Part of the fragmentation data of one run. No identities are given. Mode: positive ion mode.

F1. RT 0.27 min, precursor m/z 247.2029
84.045|7
95.014|8
104.108|100
105.110|17
131.092|8
132.959|13
138.055|9
161.863|6
164.029|13
170.043|11
174.043|25
186.987|7
200.058|6
201.062|10
215.031|12
219.965|12
223.027|7
224.037|15
224.061|12
228.048|5

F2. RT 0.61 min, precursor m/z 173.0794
113.965|5
118.945|4
127.989|7
128.004|6
128.032|8
130.922|4
136.991|7
140.976|11
141.010|9
144.000|5
148.957|9
149.944|6
154.055|8
159.964|5
161.013|3
162.035|7
162.997|4
164.052|8
165.027|8
165.985|5
167.972|7
170.014|6
171.045|28
173.079|100

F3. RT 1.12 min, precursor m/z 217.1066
84.079|4
112.989|7
120.078|5
126.063|6
129.000|8
147.050|10
149.941|8
157.071|6
158.986|5
162.006|6
172.943|4
173.985|4
175.066|12
175.952|5
176.990|5
177.049|4
180.080|7
182.982|7
189.020|4
193.951|5
193.978|6
194.067|9
195.929|13
197.011|4
201.040|9
202.980|4
210.023|6
211.009|3
217.106|100

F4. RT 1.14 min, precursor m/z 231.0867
157.015|8
185.966|11
203.942|8
213.021|11
225.002|10
231.084|100

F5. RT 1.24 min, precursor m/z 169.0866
84.959|11
123.080|6
129.978|9
141.961|4
143.997|8
146.987|17
147.047|6
149.946|9
150.011|7
154.968|5
159.971|15
161.012|8
164.981|5
169.085|100

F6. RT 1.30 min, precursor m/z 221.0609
105.031|3
116.077|7
144.982|3
147.047|4
147.079|4
147.969|6
150.025|3
150.079|3
157.050|5
166.985|5
170.074|3
179.034|3
179.994|3
184.013|3
185.008|4
185.092|9
186.091|15
191.088|3
193.099|3
195.947|5
196.922|4
208.003|3
209.082|5
216.901|5
217.112|4
221.061|100

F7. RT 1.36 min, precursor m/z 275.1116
144.103|10
147.969|7
183.064|6
213.992|7
225.048|15
240.090|6
256.100|9
262.013|8
273.131|5
275.109|100

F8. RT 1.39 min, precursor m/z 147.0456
112.026|8
113.026|12
118.941|7
122.965|8
126.060|10
147.046|100

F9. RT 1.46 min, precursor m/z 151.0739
110.010|8
113.014|10
113.961|17
125.098|4
128.021|11
151.074|100

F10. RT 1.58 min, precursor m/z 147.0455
88.024|11
113.970|9
119.049|16
120.059|7
133.888|5
142.031|9
147.045|100

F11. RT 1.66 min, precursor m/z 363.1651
140.991|5
161.002|7
177.055|5
211.090|6
215.071|7
230.899|4
278.891|5
305.160|21
327.072|6
363.167|100

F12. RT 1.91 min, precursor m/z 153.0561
93.033|7
94.038|9
125.061|31
136.047|7
153.055|100

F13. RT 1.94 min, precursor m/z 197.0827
113.967|4
125.005|6
137.059|100
138.062|10
151.076|5
155.983|5
173.961|5
173.991|8
174.974|14
176.972|5
179.068|86
180.076|7
184.039|4
197.082|31

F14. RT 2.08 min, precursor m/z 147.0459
98.975|6
119.050|40
119.943|14
123.967|7
128.115|9
128.950|8
133.039|12
139.007|7
143.035|10
147.044|100

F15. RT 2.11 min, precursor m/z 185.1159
75.942|11
109.101|10
116.985|7
117.961|7
119.049|7
120.023|6
128.952|12
130.971|7
143.996|12
144.971|10
145.106|13
147.052|14
148.050|10
161.974|8
162.008|20
162.030|9
162.972|7
163.941|17
166.989|7
167.116|11
171.993|8
172.988|16
174.072|7
174.954|8
177.013|7
177.068|13
179.978|10
180.023|16
181.020|10
181.950|17
185.115|100

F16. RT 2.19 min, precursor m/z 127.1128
84.949|11
84.961|9
102.968|7
107.090|9
109.103|100
127.113|86

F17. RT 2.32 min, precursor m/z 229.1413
129.004|6
164.917|4
164.979|6
179.059|7
204.973|6
205.011|11
229.141|100

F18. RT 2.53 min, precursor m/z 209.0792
77.013|4
84.958|6
105.028|5
125.988|6
134.958|5
135.119|5
143.999|7
147.047|16
149.049|3
149.944|4
158.952|5
158.968|5
162.970|7
165.086|7
165.881|5
166.041|6
177.062|8
178.074|7
184.973|7
195.088|8
197.974|7
207.074|6
209.080|100

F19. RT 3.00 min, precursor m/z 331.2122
84.960|6
145.052|2
147.045|4
149.056|12
150.064|5
175.111|5
175.938|4
194.047|3
201.866|2
245.038|4
255.048|3
273.169|5
311.049|4
311.829|3
317.068|4
318.077|5
329.193|33
331.211|100

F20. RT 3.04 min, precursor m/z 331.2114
223.022|2
267.000|2
303.048|2
329.195|38
331.212|100

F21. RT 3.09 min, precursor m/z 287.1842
144.980|8
147.119|14
169.014|8
169.031|12
170.994|8
189.007|30
207.019|17
209.975|8
219.026|18
247.082|6
267.009|16
287.186|100

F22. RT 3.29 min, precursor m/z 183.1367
76.981|7
95.085|7
99.083|8
106.943|7
110.036|3
129.001|10
129.041|10
139.068|10
141.959|31
142.034|7
143.010|8
145.102|10
147.042|8
150.012|7
151.071|8
155.109|5
156.063|6
159.972|28
160.959|6
164.100|5
168.060|8
178.013|5
183.138|100

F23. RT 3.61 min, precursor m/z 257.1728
136.932|6
137.057|6
145.014|7
168.082|7
173.065|7
176.111|6
176.974|8
190.956|6
194.970|6
206.130|6
209.887|6
212.996|8
218.903|9
227.053|4
236.050|10
248.992|6
257.176|100

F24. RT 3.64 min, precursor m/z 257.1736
121.106|7
196.513|12
199.432|5
229.026|10
257.172|100

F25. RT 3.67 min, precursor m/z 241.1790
101.060|8
123.042|9
147.001|7
147.033|7
155.977|13
156.998|8
159.975|9
168.074|8
189.001|10
221.039|6
228.183|5
229.123|9
241.181|100

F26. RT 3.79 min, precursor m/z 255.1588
173.949|7
189.006|6
197.829|6
213.925|7
214.043|10
255.159|100

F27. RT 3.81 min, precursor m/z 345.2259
159.020|8
163.079|8
174.880|5
176.978|7
194.946|12
242.942|7
253.058|8
256.917|6
286.981|17
323.046|5
343.210|8
345.229|100

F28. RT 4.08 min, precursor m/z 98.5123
87.005|100
96.006|51

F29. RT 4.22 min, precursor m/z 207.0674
105.039|13
115.112|8
125.987|4
139.979|11
143.997|12
149.026|8
167.071|5
174.987|10
184.966|11
193.004|8
207.064|100

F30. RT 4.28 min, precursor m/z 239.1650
121.053|3
126.081|5
141.960|4
177.005|4
183.999|5
191.056|4
200.016|4
200.971|9
203.040|5
213.079|5
219.048|6
223.171|6
227.033|7
230.050|5
232.003|5
232.139|12
233.936|6
234.977|4
235.099|3
237.030|6
239.164|100

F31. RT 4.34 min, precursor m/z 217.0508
131.048|1
173.063|1
174.032|5
178.032|1
202.027|21
203.027|1
217.051|100

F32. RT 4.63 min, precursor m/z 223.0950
140.965|5
141.955|3
147.047|4
149.126|7
155.988|4
159.011|5
159.942|3
164.002|5
168.194|2
181.987|4
182.039|4
184.958|4
188.022|3
190.856|7
197.023|6
198.991|6
201.044|7
202.020|5
203.950|7
204.002|3
214.090|5
217.111|6
218.019|4
221.034|5
223.096|100

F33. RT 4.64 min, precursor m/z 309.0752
117.094|5
138.059|4
180.009|4
180.951|3
194.996|3
208.041|3
222.913|3
223.992|4
224.011|5
228.963|4
265.909|5
270.016|3
306.825|2
309.076|100

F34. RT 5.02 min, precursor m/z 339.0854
128.081|3
177.123|4
183.010|3
183.903|3
191.017|3
240.002|3
249.103|3
254.021|18
255.025|9
271.030|5
272.030|2
274.901|2
278.993|5
279.114|4
282.027|4
283.965|3
287.089|3
289.175|4
300.094|2
301.091|5
311.038|4
319.146|4
321.020|3
321.097|7
324.303|4
325.945|3
337.106|18
339.087|100

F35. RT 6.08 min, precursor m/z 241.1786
81.031|100
112.011|12
124.079|9
129.055|7
139.073|57
142.062|35
153.064|10
153.091|47
154.092|9
159.971|6
179.004|5
183.008|7
183.135|34
184.146|9
184.933|7
193.985|6
209.128|9
211.135|6
231.148|7
236.089|10
239.003|10
241.180|48

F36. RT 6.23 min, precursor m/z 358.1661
83.083|2
91.037|3
98.978|2
130.996|3
131.090|2
134.960|3
147.039|3
148.024|3
149.015|3
156.039|8
157.033|3
158.996|2
189.011|3
191.021|2
191.042|3
212.975|2
214.855|2
217.081|3
219.025|3
228.059|3
231.007|3
245.961|2
248.904|3
277.140|17
279.048|2
279.930|3
297.057|2
311.068|2
317.173|4
330.946|3
339.096|3
339.181|2
341.926|3
344.922|5
349.165|3
358.169|100

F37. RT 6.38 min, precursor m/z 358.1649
90.978|3
94.070|2
121.098|3
131.003|8
147.121|3
149.009|2
156.036|4
161.129|3
164.033|4
180.037|3
204.931|3
207.030|3
219.018|4
219.876|2
220.912|3
228.061|7
237.973|2
255.045|2
259.890|4
277.138|8
279.136|2
292.092|2
293.060|4
305.117|3
311.071|2
325.391|2
329.366|2
335.257|2
335.933|3
339.225|2
340.160|2
349.660|5
350.168|3
358.165|100

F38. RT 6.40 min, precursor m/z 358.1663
116.016|5
121.102|4
130.976|4
131.005|3
147.040|3
156.038|4
159.120|4
163.073|3
168.128|3
194.160|3
202.106|4
210.049|5
221.087|5
227.022|4
233.941|4
252.030|4
263.193|4
268.115|3
270.970|4
277.146|5
288.912|3
293.048|3
294.009|3
298.152|4
315.166|6
321.205|4
325.858|3
327.911|4
335.922|5
346.055|3
348.063|3
352.244|4
358.164|100

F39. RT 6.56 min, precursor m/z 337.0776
123.118|7
172.946|4
224.895|4
226.072|4
231.931|8
265.128|5
276.873|5
294.086|8
337.077|100

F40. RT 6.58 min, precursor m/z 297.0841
109.860|12
157.969|15
161.007|17
179.022|17
194.982|15
201.008|17
201.926|17
203.994|20
205.016|20
209.022|18
211.010|14
222.105|27
225.048|20
229.976|10
244.021|24
244.925|15
247.126|18
248.993|13
249.994|34
265.019|30
266.023|38
267.000|34
267.992|15
275.013|17
281.053|100
282.051|34
283.028|60
283.053|27
285.034|23

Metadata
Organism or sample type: Citrus medica
Acquired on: maXis 4G
This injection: material: leaf; strain: Citron; extract: ethanol
Project: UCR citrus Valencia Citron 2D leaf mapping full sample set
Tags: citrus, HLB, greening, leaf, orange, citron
